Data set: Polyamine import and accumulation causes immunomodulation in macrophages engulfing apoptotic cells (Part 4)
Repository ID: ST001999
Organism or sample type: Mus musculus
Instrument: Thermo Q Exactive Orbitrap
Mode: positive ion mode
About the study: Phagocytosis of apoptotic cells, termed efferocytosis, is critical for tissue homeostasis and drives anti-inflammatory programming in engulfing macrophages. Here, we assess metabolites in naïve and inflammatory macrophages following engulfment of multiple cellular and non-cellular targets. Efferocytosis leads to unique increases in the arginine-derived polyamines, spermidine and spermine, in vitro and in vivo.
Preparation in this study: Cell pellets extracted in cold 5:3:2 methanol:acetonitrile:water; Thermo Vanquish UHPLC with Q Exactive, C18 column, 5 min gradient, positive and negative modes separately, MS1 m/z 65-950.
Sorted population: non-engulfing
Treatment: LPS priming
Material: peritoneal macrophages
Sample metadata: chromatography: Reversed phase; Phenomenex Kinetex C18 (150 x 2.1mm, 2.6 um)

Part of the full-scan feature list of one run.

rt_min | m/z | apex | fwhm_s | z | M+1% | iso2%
1.23 | 113.036 | 6.2e4 | 2 | - | - | -
1.23 | 470.987 | 5.9e4 | 25 | - | - | -
1.23 | 171.959 | 4.6e4 | 2 | - | - | -
1.23 | 100.040 | 2.2e5 | 77 | - | - | -
1.23 | 378.040 | 1.4e5 | 42 | - | - | -
1.23 | 85.051 | 4.7e4 | 6 | - | - | -
1.23 | 131.090 | 4.7e4 | 2 | - | - | -
1.23 | 100.087 | 3.6e4 | 2 | - | - | -
1.24 | 224.988 | 4.3e4 | 5 | - | - | -
1.24 | 691.009 | 4.0e4 | 7 | - | - | -
1.24 | 303.921 | 3.7e4 | 3 | - | - | -
1.24 | 102.038 | 5.5e4 | 3 | - | - | -
1.25 | 111.044 | 5.2e4 | 5 | - | - | -
1.25 | 184.485 | 5.0e4 | 26 | - | - | -
1.25 | 88.525 | 6.0e4 | 10 | - | - | -
1.25 | 130.509 | 4.3e4 | 2 | - | - | -
1.26 | 111.541 | 3.2e5 | 37 | - | - | -
1.26 | 153.055 | 6.1e4 | 32 | - | - | -
1.26 | 113.035 | 5.1e4 | 6 | - | - | -
1.26 | 140.962 | 3.7e4 | 5 | - | - | -
1.26 | 141.054 | 4.8e4 | 13 | - | - | -
1.26 | 120.045 | 4.5e4 | 2 | - | - | -
1.26 | 137.082 | 4.2e4 | 7 | - | - | -
1.27 | 99.014 | 1.1e5 | 5 | - | - | -
1.27 | 74.099 | 4.9e4 | 4 | - | - | -
1.27 | 629.150 | 4.7e4 | 4 | - | - | -
1.27 | 94.006 | 3.7e4 | 2 | - | - | -
1.28 | 128.019 | 6.6e4 | 46 | - | - | -
1.28 | 191.001 | 5.5e4 | 16 | - | - | -
1.28 | 118.123 | 3.8e4 | 8 | - | - | -
1.28 | 347.012 | 8.3e5 | 45 | - | - | -
1.28 | 331.044 | 7.1e5 | 35 | 1 | 12 | -
1.28 | 132.066 | 6.6e5 | 64 | - | - | -
1.28 | 337.013 | 5.5e5 | 45 | - | - | -
1.28 | 186.539 | 5.3e5 | 28 | 2 | 15 | -
1.28 | 349.017 | 4.8e5 | 55 | - | - | -
1.28 | 176.972 | 4.3e5 | 46 | - | - | -
1.28 | 166.026 | 2.9e5 | 25 | - | - | -
1.28 | 638.099 | 2.6e5 | 25 | - | - | -
1.28 | 168.016 | 2.1e5 | 47 | - | - | -
1.28 | 247.092 | 2.1e5 | 40 | - | - | -
1.28 | 87.056 | 1.3e5 | 59 | - | - | -
1.28 | 73.274 | 7.8e4 | 41 | - | - | -
1.28 | 177.087 | 6.3e4 | 42 | - | - | -
1.28 | 213.112 | 5.8e4 | 5 | - | - | -
1.28 | 100.030 | 5.2e4 | 2 | - | - | -
1.28 | 104.524 | 4.7e4 | 2 | - | - | -
1.28 | 156.138 | 4.3e4 | 6 | - | - | -
1.29 | 235.092 | 6.5e5 | 37 | - | - | -
1.29 | 189.087 | 4.9e5 | 37 | - | - | -
1.29 | 115.050 | 1.6e5 | 53 | - | - | -
1.29 | 120.981 | 1.3e5 | 43 | - | - | -
1.29 | 95.524 | 1.1e5 | 37 | - | - | -
1.29 | 101.035 | 9.7e4 | 72 | - | - | -
1.29 | 159.076 | 9.4e4 | 36 | - | - | -
1.29 | 296.105 | 8.4e4 | 11 | - | - | -
1.29 | 187.071 | 7.8e4 | 33 | - | - | -
1.29 | 315.094 | 6.8e4 | 10 | - | - | -
1.29 | 83.086 | 5.7e4 | 10 | - | - | -
1.29 | 217.154 | 5.5e4 | 22 | - | - | -
1.29 | 104.046 | 4.6e4 | 6 | - | - | -
1.29 | 355.011 | 4.2e4 | 2 | - | - | -
1.29 | 121.101 | 3.6e4 | 2 | - | - | -
1.29 | 90.056 | 8.3e5 | 61 | - | - | -
1.29 | 124.039 | 1.6e5 | 73 | - | - | -
1.29 | 199.133 | 6.3e4 | 57 | - | - | -
1.29 | 133.061 | 3.3e4 | 2 | - | - | -
1.30 | 175.031 | 6.2e5 | 23 | - | - | -
1.30 | 129.066 | 1.6e5 | 62 | - | - | -
1.30 | 271.226 | 4.3e4 | 4 | - | - | -
1.30 | 83.050 | 4.2e4 | 2 | - | - | -
1.30 | 179.493 | 3.9e4 | 4 | - | - | -
1.31 | 152.071 | 5.6e4 | 23 | - | - | -
1.31 | 629.103 | 5.0e4 | 6 | - | - | -
1.31 | 137.071 | 4.5e4 | 20 | - | - | -
1.31 | 94.547 | 3.3e4 | 3 | - | - | -
1.32 | 253.010 | 6.4e4 | 23 | - | - | -
1.32 | 676.046 | 6.0e4 | 13 | - | - | -
1.32 | 130.509 | 5.3e4 | 3 | - | - | -
1.32 | 113.096 | 5.1e4 | 27 | - | - | -
1.32 | 373.015 | 4.6e4 | 4 | - | - | -
1.33 | 293.083 | 2.7e5 | 25 | - | - | -
1.33 | 150.014 | 1.7e5 | 43 | - | - | -
1.33 | 377.049 | 6.3e4 | 19 | - | - | -
1.33 | 236.095 | 6.0e4 | 39 | - | - | -
1.33 | 215.983 | 4.7e4 | 4 | - | - | -
1.33 | 139.049 | 4.7e4 | 7 | - | - | -
1.33 | 101.096 | 4.2e4 | 3 | - | - | -
1.33 | 201.018 | 4.1e4 | 3 | - | - | -
1.33 | 107.529 | 9.0e4 | 27 | - | - | -
1.33 | 196.993 | 4.3e4 | 2 | - | - | -
1.33 | 128.118 | 3.8e4 | 6 | - | - | -
1.34 | 109.065 | 4.8e4 | 18 | - | - | -
1.34 | 293.075 | 1.2e5 | 23 | - | - | -
1.34 | 183.138 | 6.7e4 | 56 | - | - | -
1.34 | 88.525 | 4.9e4 | 9 | - | - | -
1.35 | 99.056 | 9.8e5 | 58 | 1 | 5 | -
1.35 | 295.102 | 6.1e5 | 41 | - | - | -
1.35 | 100.033 | 3.4e5 | 42 | - | - | -
1.35 | 131.082 | 2.9e5 | 50 | - | - | -
1.35 | 355.024 | 2.0e5 | 36 | - | - | -
1.35 | 102.971 | 1.7e5 | 44 | - | - | -
1.35 | 112.040 | 1.6e5 | 12 | - | - | -
1.35 | 111.538 | 8.1e4 | 23 | - | - | -
1.35 | 97.029 | 7.5e4 | 45 | - | - | -
1.35 | 197.153 | 6.3e4 | 30 | - | - | -
1.35 | 119.014 | 6.0e4 | 11 | - | - | -
1.35 | 118.032 | 4.9e4 | 13 | - | - | -
1.35 | 629.150 | 4.3e4 | 7 | - | - | -
1.35 | 147.990 | 3.9e4 | 7 | - | - | -
1.35 | 112.062 | 3.8e4 | 5 | - | - | -
1.35 | 185.023 | 2.4e5 | 40 | - | - | -
1.35 | 351.012 | 1.9e5 | 43 | - | - | -
1.35 | 162.007 | 1.3e5 | 41 | - | - | -
1.35 | 104.035 | 9.4e4 | 60 | - | - | -
1.35 | 91.025 | 8.4e4 | 45 | - | - | -
1.35 | 639.102 | 8.4e4 | 20 | - | - | -
1.35 | 103.087 | 8.0e4 | 54 | - | - | -
1.35 | 113.036 | 7.1e4 | 9 | - | - | -
1.35 | 315.064 | 6.7e4 | 6 | - | - | -
1.35 | 155.974 | 6.5e4 | 52 | - | - | -
1.35 | 173.117 | 5.9e4 | 37 | - | - | -
1.35 | 111.044 | 5.2e4 | 6 | - | - | -
1.35 | 293.070 | 4.6e4 | 4 | - | - | -
1.35 | 324.001 | 4.5e4 | 7 | - | - | -
1.35 | 358.020 | 4.3e4 | 3 | - | - | -
1.35 | 303.920 | 3.7e4 | 3 | - | - | -
1.36 | 101.528 | 1.3e5 | 33 | - | - | -
1.36 | 126.990 | 8.6e4 | 47 | - | - | -
1.37 | 338.016 | 7.4e4 | 45 | - | - | -
1.37 | 90.523 | 4.6e4 | 3 | - | - | -
1.37 | 129.055 | 6.5e4 | 40 | - | - | -
1.37 | 95.086 | 6.2e4 | 55 | - | - | -
1.38 | 129.979 | 9.5e4 | 53 | - | - | -
1.38 | 134.045 | 5.7e4 | 5 | - | - | -
1.38 | 623.134 | 5.7e4 | 12 | - | - | -
1.38 | 94.546 | 5.5e4 | 17 | - | - | -
1.38 | 173.081 | 4.5e4 | 7 | - | - | -
1.38 | 175.533 | 6.3e4 | 13 | - | - | -
1.39 | 99.014 | 1.3e5 | 3 | - | - | -
1.39 | 104.524 | 4.6e4 | 7 | - | - | -
1.39 | 88.024 | 1.0e6 | 45 | - | - | -
1.39 | 209.153 | 5.1e4 | 5 | - | - | -
1.39 | 144.138 | 4.8e4 | 16 | - | - | -
1.40 | 127.050 | 7.8e4 | 59 | - | - | -
1.40 | 95.044 | 6.4e4 | 20 | - | - | -
1.40 | 144.085 | 4.7e4 | 4 | - | - | -
1.40 | 159.065 | 4.7e4 | 7 | - | - | -
1.40 | 139.049 | 4.7e4 | 16 | - | - | -
1.40 | 152.947 | 4.0e4 | 5 | - | - | -
1.41 | 104.529 | 1.4e5 | 30 | - | - | -
1.41 | 112.040 | 1.3e5 | 21 | - | - | -
1.41 | 346.017 | 1.1e5 | 3 | - | - | -
1.41 | 111.969 | 9.5e4 | 21 | - | - | -
1.41 | 77.999 | 6.3e4 | 26 | - | - | -
1.41 | 139.963 | 4.1e4 | 3 | - | - | -
1.41 | 143.070 | 1.4e5 | 63 | - | - | -
1.41 | 123.117 | 6.4e4 | 56 | - | - | -
1.41 | 156.065 | 5.0e4 | 22 | - | - | -
1.41 | 160.116 | 4.5e4 | 8 | - | - | -
1.42 | 99.014 | 1.3e5 | 2 | - | - | -
1.42 | 100.030 | 6.3e4 | 12 | - | - | -
1.42 | 109.516 | 5.0e4 | 7 | - | - | -
1.42 | 187.107 | 3.4e4 | 3 | - | - | -
1.42 | 169.122 | 8.1e4 | 59 | - | - | -
1.43 | 131.974 | 5.3e5 | 30 | - | - | -
1.43 | 116.002 | 4.5e5 | 49 | - | - | -
1.43 | 130.008 | 1.3e5 | 41 | - | - | -
1.43 | 119.037 | 9.3e4 | 29 | - | - | -
1.43 | 113.036 | 6.7e4 | 5 | - | - | -
1.43 | 170.985 | 6.2e4 | 26 | - | - | -
1.43 | 486.959 | 4.8e4 | 8 | - | - | -
1.43 | 157.028 | 4.3e4 | 3 | - | - | -
1.43 | 209.194 | 3.5e4 | 3 | - | - | -
1.43 | 116.037 | 2.1e5 | 37 | - | - | -
1.43 | 83.064 | 1.7e5 | 3 | - | - | -
1.43 | 93.055 | 1.6e5 | 52 | - | - | -
1.43 | 195.138 | 5.4e4 | 37 | - | - | -
1.43 | 104.046 | 4.1e4 | 10 | - | - | -
1.43 | 104.054 | 3.8e4 | 6 | - | - | -
1.44 | 187.096 | 3.8e4 | 4 | - | - | -
1.44 | 271.226 | 3.3e4 | 4 | - | - | -
1.44 | 81.521 | 1.0e6 | 25 | - | - | -
1.44 | 89.507 | 2.4e5 | 27 | - | - | -
1.44 | 112.029 | 5.1e4 | 3 | - | - | -
1.44 | 91.524 | 4.8e4 | 2 | - | - | -
1.44 | 188.128 | 3.5e4 | 3 | - | - | -
1.45 | 79.019 | 1.1e6 | 44 | - | - | -
1.45 | 91.028 | 4.6e5 | 44 | - | - | -
1.45 | 70.013 | 3.9e5 | 42 | - | - | -
1.45 | 166.086 | 3.0e5 | 10 | - | - | -
1.45 | 82.538 | 2.6e5 | 46 | - | - | -
1.45 | 110.522 | 2.1e5 | 5 | - | - | -
1.45 | 123.041 | 1.8e5 | 48 | - | - | -
1.45 | 92.523 | 1.6e5 | 39 | - | - | -
1.45 | 97.515 | 1.5e5 | 21 | - | - | -
1.45 | 103.032 | 1.0e5 | 3 | - | - | -
1.45 | 372.022 | 9.6e4 | 34 | - | - | -
1.45 | 137.060 | 7.3e4 | 62 | - | - | -
1.45 | 113.024 | 6.5e4 | 39 | - | - | -
